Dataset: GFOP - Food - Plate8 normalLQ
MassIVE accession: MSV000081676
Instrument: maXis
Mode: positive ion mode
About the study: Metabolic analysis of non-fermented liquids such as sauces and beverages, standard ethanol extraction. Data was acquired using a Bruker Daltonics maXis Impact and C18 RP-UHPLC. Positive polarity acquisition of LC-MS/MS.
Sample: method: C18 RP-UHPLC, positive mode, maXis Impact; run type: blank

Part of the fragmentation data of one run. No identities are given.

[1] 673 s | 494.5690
peak_mz | 187.0373 | 453.3342 | 494.5672
Abundance | 11 | 5 | 100

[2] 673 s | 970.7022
peak_mz | 89.0592 | 133.0866 | 177.1117 | 245.2274 | 263.2379 | 283.1726 | 307.2631 | 308.2663 | 309.2747 | 860.5178 | 861.0188 | 966.6771 | 970.6964
Abundance | 5 | 9 | 7 | 8 | 13 | 4 | 100 | 20 | 7 | 4 | 4 | 4 | 22

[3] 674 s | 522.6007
peak_mz | 165.0912 | 189.0066 | 191.1411 | 270.3161 | 520.5692 | 522.5967
Abundance | 12 | 3 | 16 | 4 | 3 | 100

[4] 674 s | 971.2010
peak_mz | 109.1007 | 133.0864 | 177.1119 | 239.1469 | 245.2262 | 263.2368 | 307.2638 | 308.2677 | 309.2743 | 971.2023
Abundance | 4 | 11 | 5 | 4 | 10 | 13 | 100 | 25 | 8 | 25

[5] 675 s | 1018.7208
peak_mz | 133.0855 | 177.1112 | 195.1226 | 239.1479 | 245.2232 | 263.2381 | 307.2639 | 308.2660 | 309.2755 | 1014.7020 | 1015.0283 | 1015.3649 | 1015.7115 | 1016.2302 | 1016.7334
Abundance | 9 | 5 | 5 | 5 | 6 | 13 | 100 | 18 | 5 | 11 | 8 | 4 | 6 | 6 | 7

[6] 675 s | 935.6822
peak_mz | 133.0860 | 177.1136 | 195.1228 | 239.1495 | 245.2272 | 263.2374 | 307.2642 | 308.2649 | 309.2791 | 701.3946 | 821.6158 | 931.6411 | 931.9843 | 932.3185 | 932.6553 | 932.9899 | 933.3220 | 935.6776
Abundance | 11 | 6 | 6 | 7 | 9 | 12 | 100 | 16 | 6 | 8 | 4 | 6 | 19 | 27 | 17 | 9 | 5 | 26

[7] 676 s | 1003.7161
peak_mz | 89.0622 | 133.0865 | 177.1136 | 195.1221 | 239.1489 | 245.2266 | 263.2379 | 307.2631 | 308.2679 | 309.2735 | 1000.0261 | 1000.3631 | 1000.6959 | 1001.7119 | 1002.2153 | 1003.7301
Abundance | 6 | 13 | 5 | 6 | 9 | 7 | 13 | 100 | 19 | 6 | 8 | 5 | 6 | 6 | 6 | 18

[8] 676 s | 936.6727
peak_mz | 89.0615 | 133.0872 | 177.1129 | 195.1232 | 239.1468 | 245.2253 | 263.2385 | 307.2644 | 308.2664 | 309.2740 | 701.3913 | 821.6149 | 932.6530 | 932.9879 | 936.6704
Abundance | 5 | 15 | 5 | 5 | 6 | 6 | 14 | 100 | 23 | 10 | 7 | 5 | 12 | 6 | 34

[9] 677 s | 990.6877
peak_mz | 133.0878 | 177.1137 | 239.1487 | 245.2254 | 263.2380 | 307.2631 | 308.2664 | 309.2768 | 990.6884
Abundance | 9 | 6 | 5 | 8 | 13 | 100 | 20 | 7 | 32

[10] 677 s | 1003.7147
peak_mz | 133.0863 | 177.1129 | 195.1231 | 239.1513 | 245.2256 | 263.2371 | 283.1755 | 307.2636 | 308.2671 | 309.2739 | 327.2003 | 999.6866 | 1000.0310 | 1000.3614 | 1001.7154
Abundance | 21 | 8 | 6 | 6 | 9 | 19 | 4 | 100 | 27 | 5 | 4 | 7 | 8 | 6 | 7

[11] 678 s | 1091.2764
peak_mz | 133.0886 | 177.1129 | 195.1248 | 245.2269 | 263.2384 | 307.2631 | 308.2666 | 309.2765 | 921.5201 | 1087.4066 | 1087.7368 | 1088.0776 | 1088.4142 | 1088.7738 | 1089.0839 | 1091.2782
Abundance | 7 | 4 | 4 | 9 | 11 | 100 | 18 | 10 | 5 | 7 | 9 | 10 | 8 | 6 | 5 | 40

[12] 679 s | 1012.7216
peak_mz | 89.0607 | 133.0862 | 177.1116 | 239.1489 | 245.2267 | 263.2364 | 264.2439 | 283.1727 | 307.2633 | 308.2683 | 309.2755 | 1009.6971 | 1010.0309 | 1010.3649 | 1010.6994 | 1011.0305 | 1012.7306
Abundance | 6 | 11 | 8 | 6 | 8 | 13 | 5 | 6 | 100 | 20 | 7 | 5 | 6 | 5 | 5 | 4 | 6

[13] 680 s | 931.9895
peak_mz | 89.0600 | 133.0869 | 149.1316 | 177.1107 | 195.1234 | 245.2269 | 263.2366 | 283.1768 | 307.2634 | 308.2669 | 309.2738 | 577.5230 | 578.5192 | 701.3915 | 821.6138 | 865.6424 | 929.1871 | 931.9845
Abundance | 5 | 13 | 5 | 5 | 5 | 9 | 13 | 4 | 100 | 16 | 9 | 5 | 5 | 8 | 5 | 6 | 5 | 34

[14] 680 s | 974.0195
peak_mz | 89.0616 | 133.0870 | 177.1115 | 239.1474 | 245.2248 | 263.2397 | 307.2632 | 308.2675 | 309.2737 | 969.9860 | 970.3403 | 970.6976 | 970.9996 | 971.2025 | 971.7059 | 972.1982
Abundance | 5 | 12 | 5 | 5 | 10 | 13 | 100 | 21 | 7 | 5 | 8 | 40 | 5 | 44 | 29 | 16

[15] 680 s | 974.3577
peak_mz | 89.0607 | 133.0868 | 177.1107 | 195.1229 | 245.2272 | 263.2368 | 283.1740 | 307.2635 | 308.2663 | 309.2755 | 970.3488 | 970.6973 | 971.0038 | 971.2028 | 971.6998 | 972.1990 | 972.6984
Abundance | 5 | 14 | 5 | 5 | 9 | 13 | 4 | 100 | 20 | 7 | 5 | 24 | 4 | 31 | 30 | 11 | 10

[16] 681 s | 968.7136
peak_mz | 95.0867 | 133.0873 | 177.1139 | 195.1238 | 245.2254 | 263.2370 | 307.2626 | 308.2680 | 309.2757 | 860.5236 | 965.6618 | 966.0034 | 966.3381 | 966.6721 | 967.0110
Abundance | 4 | 12 | 5 | 4 | 6 | 12 | 100 | 21 | 7 | 5 | 8 | 13 | 14 | 8 | 5

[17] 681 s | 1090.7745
peak_mz | 133.0861 | 177.1102 | 245.2273 | 263.2390 | 307.2631 | 308.2680 | 309.2750 | 921.5267 | 1087.0707 | 1087.4026 | 1087.7455 | 1088.0791 | 1088.4199 | 1089.0825 | 1090.7781
Abundance | 12 | 6 | 7 | 9 | 100 | 22 | 6 | 6 | 6 | 8 | 10 | 7 | 6 | 4 | 37

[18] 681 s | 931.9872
peak_mz | 133.0866 | 177.1116 | 195.1219 | 239.1481 | 245.2272 | 263.2369 | 307.2629 | 308.2654 | 309.2755 | 577.5242 | 701.4024 | 821.6171 | 865.6407 | 928.6788 | 931.9846
Abundance | 13 | 7 | 4 | 7 | 9 | 15 | 100 | 20 | 6 | 7 | 7 | 6 | 4 | 4 | 37

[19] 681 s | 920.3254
peak_mz | 89.0582 | 133.0863 | 177.1120 | 245.2276 | 263.2386 | 283.1766 | 307.2629 | 308.2670 | 309.2762 | 585.3950 | 629.4208 | 821.6058 | 865.6447 | 916.9719 | 917.3083 | 917.6413 | 917.9673 | 918.3071
Abundance | 6 | 12 | 6 | 9 | 13 | 4 | 100 | 23 | 5 | 4 | 4 | 5 | 6 | 11 | 15 | 13 | 6 | 5

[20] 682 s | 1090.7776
peak_mz | 133.0885 | 245.2265 | 263.2383 | 307.2634 | 308.2671 | 309.2744 | 921.5190 | 1087.4080 | 1087.7424 | 1088.0792 | 1088.4077 | 1088.7552 | 1090.7736
Abundance | 8 | 8 | 10 | 100 | 24 | 8 | 4 | 9 | 12 | 11 | 5 | 5 | 29

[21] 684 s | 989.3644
peak_mz | 89.0623 | 133.0862 | 177.1117 | 195.1236 | 239.1497 | 245.2258 | 263.2364 | 306.2103 | 307.2635 | 308.2657 | 309.2772 | 891.5432 | 892.0516 | 985.3544 | 985.6855
Abundance | 4 | 12 | 7 | 5 | 7 | 12 | 19 | 6 | 100 | 19 | 5 | 4 | 6 | 5 | 7

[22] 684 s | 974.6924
peak_mz | 89.0622 | 133.0858 | 177.1125 | 195.1222 | 245.2255 | 263.2370 | 283.1764 | 307.2629 | 308.2665 | 309.2754 | 970.6942 | 971.2012 | 971.7061 | 972.2030 | 972.7047
Abundance | 5 | 12 | 5 | 5 | 9 | 14 | 6 | 100 | 28 | 5 | 22 | 37 | 25 | 15 | 14

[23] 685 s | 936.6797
peak_mz | 89.0602 | 133.0871 | 177.1145 | 195.1257 | 239.1518 | 245.2264 | 263.2372 | 307.2640 | 308.2684 | 309.2738 | 311.2983 | 701.3876 | 821.6127 | 932.6532 | 932.9800 | 933.3260
Abundance | 6 | 9 | 7 | 5 | 5 | 9 | 12 | 100 | 17 | 8 | 5 | 8 | 5 | 13 | 8 | 5

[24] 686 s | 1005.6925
peak_mz | 133.0856 | 177.1138 | 239.1511 | 245.2260 | 263.2372 | 283.1747 | 307.2639 | 308.2670 | 309.2776 | 947.6074 | 948.1127 | 1002.2188 | 1002.7242 | 1003.2306 | 1003.7300 | 1005.6962
Abundance | 15 | 7 | 8 | 8 | 16 | 6 | 100 | 20 | 7 | 4 | 5 | 8 | 24 | 24 | 33 | 38

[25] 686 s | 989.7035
peak_mz | 133.0867 | 177.1113 | 195.1256 | 239.1501 | 245.2271 | 263.2374 | 307.2637 | 308.2661 | 309.2715 | 986.0233 | 989.7043
Abundance | 10 | 6 | 6 | 5 | 10 | 18 | 100 | 18 | 6 | 4 | 8

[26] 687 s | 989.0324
peak_mz | 89.0613 | 133.0861 | 177.1145 | 195.1213 | 239.1489 | 245.2261 | 263.2370 | 306.2117 | 307.2637 | 308.2672 | 309.2772 | 328.2237 | 892.0405 | 913.5540 | 985.0120 | 985.3435 | 985.6794 | 986.0213
Abundance | 5 | 13 | 4 | 5 | 6 | 9 | 16 | 6 | 100 | 21 | 5 | 5 | 5 | 4 | 8 | 7 | 5 | 4

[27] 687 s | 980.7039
peak_mz | 89.0612 | 133.0864 | 177.1125 | 195.1234 | 239.1490 | 245.2269 | 263.2365 | 264.2374 | 307.2636 | 308.2673 | 309.2733 | 976.6762 | 977.0018 | 977.3301 | 980.7052
Abundance | 4 | 11 | 5 | 4 | 5 | 11 | 13 | 4 | 100 | 22 | 5 | 10 | 8 | 5 | 17

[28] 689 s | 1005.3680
peak_mz | 89.0625 | 133.0879 | 177.1139 | 195.1211 | 239.1492 | 245.2266 | 263.2370 | 283.1690 | 306.2117 | 307.2623 | 308.2690 | 328.2236 | 1001.7198 | 1002.2126 | 1002.7250 | 1003.2268 | 1003.7288 | 1005.3615
Abundance | 4 | 12 | 6 | 8 | 9 | 11 | 16 | 5 | 5 | 100 | 23 | 4 | 5 | 5 | 34 | 27 | 30 | 49

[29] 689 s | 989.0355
peak_mz | 109.1031 | 133.0859 | 177.1130 | 245.2269 | 263.2364 | 283.1750 | 306.7121 | 307.2631 | 308.2665 | 328.2204 | 891.5341 | 985.0190 | 985.3544 | 985.6940
Abundance | 4 | 11 | 7 | 7 | 14 | 7 | 4 | 100 | 22 | 4 | 6 | 8 | 10 | 6

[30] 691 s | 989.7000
peak_mz | 133.0860 | 177.1115 | 195.1243 | 239.1496 | 245.2259 | 263.2380 | 283.1740 | 307.2637 | 308.2680 | 309.2733 | 892.0459 | 985.6855 | 986.0258 | 987.7233 | 989.7147
Abundance | 14 | 4 | 4 | 7 | 11 | 11 | 4 | 100 | 21 | 8 | 5 | 4 | 4 | 4 | 8

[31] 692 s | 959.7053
peak_mz | 133.0867 | 177.1124 | 239.1494 | 245.2259 | 263.2373 | 307.2632 | 308.2656 | 309.2761 | 443.3903 | 516.4411 | 517.4446 | 956.0093 | 956.6694 | 957.6956 | 958.1977 | 959.7039
Abundance | 9 | 5 | 4 | 6 | 11 | 100 | 19 | 8 | 9 | 16 | 7 | 4 | 4 | 10 | 9 | 25

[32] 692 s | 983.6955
peak_mz | 89.0628 | 133.0866 | 245.2269 | 263.2384 | 283.1779 | 307.2635 | 308.2666 | 309.2771 | 980.2040 | 980.3429 | 980.6973 | 981.0186 | 981.2231 | 981.3510 | 981.7114 | 982.0008
Abundance | 5 | 10 | 9 | 16 | 5 | 100 | 18 | 8 | 9 | 8 | 25 | 12 | 15 | 6 | 16 | 5

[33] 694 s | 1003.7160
peak_mz | 133.0874 | 166.0923 | 177.1136 | 245.2281 | 263.2381 | 264.2433 | 307.2643 | 308.2691 | 309.2800 | 351.2882 | 963.6259 | 999.6933 | 1000.0236 | 1000.3619 | 1001.7252
Abundance | 10 | 4 | 8 | 10 | 16 | 4 | 100 | 17 | 6 | 5 | 5 | 10 | 8 | 6 | 7

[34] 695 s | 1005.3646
peak_mz | 89.0606 | 133.0869 | 177.1105 | 195.1212 | 239.1490 | 245.2258 | 263.2375 | 307.2622 | 308.2680 | 309.2736 | 1001.7192 | 1002.2181 | 1002.7262 | 1003.2237 | 1003.7327 | 1005.3611
Abundance | 4 | 12 | 6 | 6 | 10 | 12 | 14 | 100 | 23 | 8 | 5 | 8 | 26 | 30 | 34 | 36

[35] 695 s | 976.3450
peak_mz | 109.1034 | 133.0871 | 177.1111 | 195.1210 | 239.1462 | 245.2266 | 263.2384 | 283.1735 | 306.2119 | 307.2632 | 308.2684 | 309.2766 | 327.2008 | 972.1931 | 972.7071 | 973.2131 | 973.7166 | 976.3433
Abundance | 4 | 10 | 6 | 4 | 6 | 11 | 13 | 5 | 5 | 100 | 19 | 8 | 5 | 5 | 13 | 14 | 10 | 46

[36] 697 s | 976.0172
peak_mz | 89.0617 | 133.0858 | 151.0962 | 239.1497 | 245.2254 | 263.2372 | 264.2440 | 283.1759 | 307.2632 | 308.2664 | 309.2775 | 870.0302 | 971.7000 | 972.2039 | 972.7105 | 973.2034 | 973.7241 | 976.0099
Abundance | 6 | 11 | 4 | 6 | 11 | 12 | 6 | 4 | 100 | 23 | 9 | 5 | 4 | 9 | 14 | 8 | 6 | 49

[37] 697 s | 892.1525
peak_mz | 89.0622 | 97.1019 | 133.0868 | 165.0893 | 195.1223 | 239.1478 | 245.2265 | 263.2372 | 307.2623 | 308.2668 | 309.2783 | 430.3803 | 583.4490 | 583.4783 | 611.4121 | 612.4104 | 613.3436 | 657.3682 | 751.5307 | 752.0255 | 752.5371 | 892.1508
Abundance | 5 | 4 | 7 | 5 | 4 | 5 | 7 | 16 | 79 | 13 | 4 | 4 | 4 | 5 | 7 | 4 | 10 | 11 | 8 | 7 | 5 | 100

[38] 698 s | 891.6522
peak_mz | 123.1172 | 133.0852 | 149.1296 | 177.1113 | 239.1522 | 245.2297 | 263.2420 | 307.2639 | 308.2675 | 309.2730 | 583.4698 | 611.4199 | 613.3416 | 614.3388 | 657.3653 | 658.3735 | 751.5322 | 752.0346 | 752.5549 | 888.2967 | 888.6103 | 891.6523
Abundance | 6 | 6 | 6 | 9 | 5 | 12 | 15 | 100 | 25 | 7 | 9 | 10 | 10 | 5 | 11 | 7 | 9 | 8 | 5 | 6 | 5 | 93

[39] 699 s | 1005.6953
peak_mz | 89.0587 | 133.0867 | 177.1127 | 195.1238 | 239.1492 | 245.2280 | 263.2334 | 306.7107 | 307.2643 | 308.2668 | 309.2755 | 327.2036 | 1002.2227 | 1002.7272 | 1003.2285 | 1003.7321 | 1005.6934
Abundance | 6 | 12 | 5 | 4 | 5 | 10 | 11 | 4 | 100 | 28 | 4 | 6 | 10 | 28 | 44 | 39 | 35

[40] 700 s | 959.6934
peak_mz | 133.0859 | 179.1060 | 239.1511 | 245.2280 | 263.2379 | 283.1792 | 307.2637 | 308.2654 | 309.2729 | 310.2833 | 443.3866 | 516.4416 | 517.4475 | 831.5409 | 956.0061 | 956.3320 | 957.6911 | 958.1913 | 959.7056
Abundance | 12 | 8 | 4 | 11 | 13 | 4 | 100 | 19 | 5 | 4 | 9 | 18 | 6 | 5 | 6 | 5 | 11 | 15 | 32

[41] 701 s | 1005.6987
peak_mz | 89.0617 | 133.0871 | 195.1237 | 239.1499 | 245.2279 | 263.2383 | 283.1740 | 284.1948 | 307.2634 | 308.2660 | 309.2749 | 948.1247 | 1001.7183 | 1002.2162 | 1002.7274 | 1003.2291 | 1003.7299 | 1005.6940
Abundance | 5 | 11 | 5 | 6 | 7 | 12 | 4 | 5 | 100 | 22 | 5 | 4 | 4 | 6 | 35 | 37 | 48 | 39

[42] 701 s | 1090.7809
peak_mz | 133.0878 | 177.1134 | 195.1219 | 245.2258 | 263.2356 | 264.2433 | 307.2630 | 308.2660 | 309.2775 | 325.2723 | 1087.4052 | 1087.7402 | 1088.0844 | 1088.4194 | 1088.7444 | 1090.7795
Abundance | 9 | 4 | 4 | 6 | 10 | 4 | 100 | 25 | 11 | 4 | 9 | 13 | 8 | 6 | 5 | 46

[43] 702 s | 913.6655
peak_mz | 133.0851 | 135.1170 | 165.1635 | 177.1113 | 239.1481 | 245.2272 | 246.2261 | 263.2372 | 283.1716 | 307.2635 | 308.2664 | 309.2733 | 351.2922 | 494.3159 | 583.4669 | 633.4297 | 657.3679 | 701.3842 | 773.5515 | 774.0334 | 821.6071 | 913.6662
Abundance | 15 | 5 | 5 | 7 | 5 | 14 | 6 | 19 | 6 | 100 | 24 | 6 | 5 | 4 | 7 | 6 | 9 | 6 | 7 | 5 | 5 | 78

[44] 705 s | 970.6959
peak_mz | 89.0611 | 109.1010 | 133.0877 | 161.1318 | 195.1243 | 245.2251 | 263.2375 | 283.1749 | 307.2630 | 308.2678 | 309.2787 | 966.6670 | 967.7012 | 968.2073 | 968.7010 | 970.6937
Abundance | 7 | 5 | 11 | 5 | 5 | 9 | 16 | 8 | 100 | 27 | 6 | 8 | 5 | 7 | 5 | 34

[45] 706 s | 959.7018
peak_mz | 133.0869 | 165.0921 | 177.1155 | 195.1274 | 245.2237 | 263.2388 | 307.2636 | 308.2669 | 443.3845 | 516.4389 | 517.4416 | 955.9982 | 957.6885 | 958.1960 | 959.7028
Abundance | 10 | 6 | 9 | 5 | 5 | 13 | 100 | 25 | 8 | 20 | 6 | 8 | 4 | 10 | 34

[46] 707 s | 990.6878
peak_mz | 89.0601 | 133.0880 | 149.1325 | 177.1093 | 195.1248 | 239.1480 | 245.2275 | 263.2388 | 306.2122 | 307.2629 | 308.2664 | 309.2748 | 989.1796 | 990.6857
Abundance | 8 | 14 | 4 | 7 | 7 | 7 | 11 | 9 | 4 | 100 | 28 | 5 | 4 | 47

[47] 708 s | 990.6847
peak_mz | 133.0847 | 161.1356 | 239.1463 | 245.2276 | 263.2356 | 283.1732 | 289.2528 | 307.2627 | 308.2673 | 309.2727 | 328.2301 | 892.0333 | 988.7070 | 990.6886
Abundance | 11 | 4 | 6 | 9 | 11 | 5 | 4 | 100 | 21 | 8 | 4 | 5 | 4 | 51

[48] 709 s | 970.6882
peak_mz | 89.0611 | 95.0864 | 133.0852 | 177.1129 | 195.1203 | 239.1465 | 245.2294 | 263.2370 | 283.1750 | 307.2623 | 308.2643 | 309.2779 | 967.0089 | 967.3484 | 967.7017 | 968.2045 | 970.6965
Abundance | 7 | 6 | 9 | 6 | 6 | 7 | 11 | 13 | 7 | 100 | 14 | 6 | 8 | 4 | 6 | 9 | 44

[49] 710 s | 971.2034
peak_mz | 89.0592 | 133.0874 | 177.1105 | 245.2245 | 263.2383 | 264.2399 | 289.2571 | 307.2631 | 308.2679 | 309.2707 | 869.5378 | 967.6944 | 968.2132 | 968.7107 | 969.6772 | 971.2023
Abundance | 4 | 8 | 6 | 8 | 16 | 4 | 5 | 100 | 25 | 6 | 4 | 4 | 8 | 4 | 6 | 42

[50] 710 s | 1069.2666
peak_mz | 123.1166 | 133.0871 | 177.1163 | 245.2285 | 263.2363 | 307.2634 | 308.2679 | 309.2747 | 592.3864 | 877.5001 | 878.5020 | 1065.0634 | 1065.7275 | 1069.2678
Abundance | 4 | 9 | 4 | 6 | 15 | 100 | 26 | 10 | 6 | 10 | 6 | 5 | 5 | 78

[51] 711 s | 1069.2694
peak_mz | 89.0612 | 133.0848 | 177.1101 | 245.2294 | 263.2353 | 307.2625 | 308.2668 | 309.2791 | 877.4978 | 1065.0638 | 1065.4058 | 1069.2618
Abundance | 7 | 10 | 4 | 5 | 13 | 100 | 30 | 17 | 7 | 5 | 4 | 60

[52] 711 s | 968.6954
peak_mz | 109.1040 | 133.0869 | 151.0975 | 195.1250 | 245.2298 | 263.2369 | 264.2406 | 281.2476 | 307.2630 | 308.2674 | 309.2729 | 965.6641 | 966.0032 | 966.3324 | 966.6805 | 967.0086
Abundance | 5 | 11 | 4 | 4 | 7 | 10 | 5 | 4 | 100 | 21 | 6 | 14 | 22 | 14 | 12 | 5

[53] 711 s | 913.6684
peak_mz | 89.0591 | 133.0866 | 177.1145 | 195.1220 | 239.1473 | 245.2269 | 263.2354 | 283.1742 | 307.2645 | 308.2651 | 309.2758 | 622.9427 | 633.4243 | 657.3635 | 701.3932 | 702.4033 | 773.5548 | 865.6619 | 913.6624
Abundance | 4 | 13 | 7 | 6 | 4 | 9 | 12 | 10 | 100 | 16 | 10 | 5 | 7 | 14 | 7 | 4 | 4 | 6 | 83

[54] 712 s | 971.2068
peak_mz | 89.0612 | 109.0999 | 133.0872 | 195.1226 | 239.1438 | 245.2300 | 263.2383 | 307.2622 | 308.2667 | 309.2777 | 437.2366 | 967.7056 | 968.2045 | 968.7025 | 969.6719 | 971.2001
Abundance | 5 | 4 | 12 | 9 | 5 | 11 | 8 | 100 | 29 | 8 | 4 | 7 | 9 | 6 | 7 | 52

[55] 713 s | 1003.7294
peak_mz | 89.0605 | 133.0864 | 177.1128 | 195.1265 | 239.1478 | 245.2275 | 263.2377 | 283.1707 | 306.2081 | 307.2629 | 308.2664 | 309.2752 | 701.3867 | 963.6160 | 999.6946 | 1000.0295 | 1000.3568 | 1000.7226 | 1001.0272 | 1001.7120 | 1003.7280
Abundance | 5 | 13 | 7 | 5 | 8 | 9 | 14 | 4 | 5 | 100 | 24 | 9 | 6 | 6 | 13 | 15 | 7 | 4 | 6 | 10 | 42

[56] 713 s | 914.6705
peak_mz | 89.0633 | 95.0867 | 133.0836 | 166.0921 | 177.1123 | 195.1256 | 239.1510 | 245.2273 | 263.2381 | 283.1790 | 307.2620 | 308.2668 | 309.2790 | 583.4684 | 584.4666 | 657.3604 | 658.3745 | 701.3902 | 773.5392 | 774.0435 | 865.6442 | 914.6711
Abundance | 6 | 8 | 17 | 6 | 6 | 6 | 10 | 11 | 16 | 6 | 100 | 28 | 10 | 5 | 5 | 8 | 6 | 8 | 8 | 5 | 6 | 68

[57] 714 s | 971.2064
peak_mz | 133.0889 | 151.1137 | 177.1151 | 195.1242 | 239.1492 | 245.2276 | 263.2378 | 283.1775 | 307.2627 | 308.2675 | 309.2748 | 328.2261 | 967.6946 | 968.2091 | 968.7122 | 969.6890 | 971.2026
Abundance | 9 | 5 | 4 | 5 | 5 | 10 | 12 | 5 | 100 | 26 | 9 | 5 | 6 | 8 | 6 | 8 | 41

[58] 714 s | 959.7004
peak_mz | 81.0724 | 109.1036 | 133.0859 | 165.1269 | 179.1072 | 239.1494 | 245.2277 | 263.2368 | 283.1746 | 307.2634 | 308.2653 | 309.2796 | 341.2322 | 351.2900 | 443.3927 | 516.4423 | 517.4417 | 955.9905 | 956.9958 | 957.6858 | 958.1913 | 959.7056
Abundance | 4 | 4 | 10 | 4 | 7 | 5 | 8 | 10 | 5 | 100 | 21 | 7 | 5 | 5 | 9 | 18 | 7 | 4 | 5 | 11 | 25 | 39

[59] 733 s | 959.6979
peak_mz | 81.0735 | 89.0610 | 123.1188 | 133.0867 | 151.1492 | 245.2265 | 263.2364 | 307.2648 | 308.2657 | 309.2766 | 443.3880 | 516.4417 | 517.4462 | 818.0769 | 955.6688 | 955.9922 | 957.6957 | 958.1846 | 959.7083
Abundance | 4 | 6 | 4 | 13 | 5 | 5 | 15 | 100 | 33 | 7 | 10 | 21 | 7 | 5 | 7 | 5 | 17 | 9 | 39

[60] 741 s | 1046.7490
peak_mz | 133.0874 | 163.1504 | 245.2232 | 263.2382 | 307.2654 | 308.2665 | 309.2774 | 351.2883 | 570.8651 | 833.4727 | 1043.0419 | 1043.3774 | 1043.7319 | 1044.0627 | 1044.3881 | 1045.0471 | 1046.7494
Abundance | 20 | 5 | 11 | 7 | 100 | 25 | 21 | 5 | 5 | 9 | 7 | 16 | 15 | 16 | 8 | 8 | 81

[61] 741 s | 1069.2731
peak_mz | 123.1162 | 133.0905 | 177.1145 | 245.2256 | 263.2371 | 289.2477 | 307.2622 | 308.2674 | 309.2782 | 877.5010 | 1066.2734 | 1066.7806 | 1069.2662
Abundance | 6 | 6 | 4 | 9 | 11 | 5 | 100 | 19 | 10 | 5 | 5 | 5 | 94

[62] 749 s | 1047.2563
peak_mz | 133.0914 | 177.1122 | 245.2260 | 263.2389 | 307.2621 | 308.2687 | 309.2795 | 833.4757 | 834.4627 | 1043.0515 | 1043.3663 | 1043.7164 | 1044.0840 | 1044.4114 | 1044.7291 | 1045.7401 | 1047.2496
Abundance | 6 | 5 | 5 | 12 | 98 | 21 | 14 | 14 | 6 | 5 | 7 | 17 | 7 | 11 | 7 | 6 | 100

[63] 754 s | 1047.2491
peak_mz | 133.0883 | 245.2274 | 263.2359 | 266.2565 | 307.2631 | 308.2656 | 309.2753 | 310.2851 | 833.4672 | 1043.0448 | 1043.3788 | 1043.7217 | 1044.0449 | 1044.7030 | 1047.2535
Abundance | 9 | 6 | 12 | 5 | 100 | 24 | 9 | 5 | 8 | 8 | 7 | 23 | 11 | 9 | 100
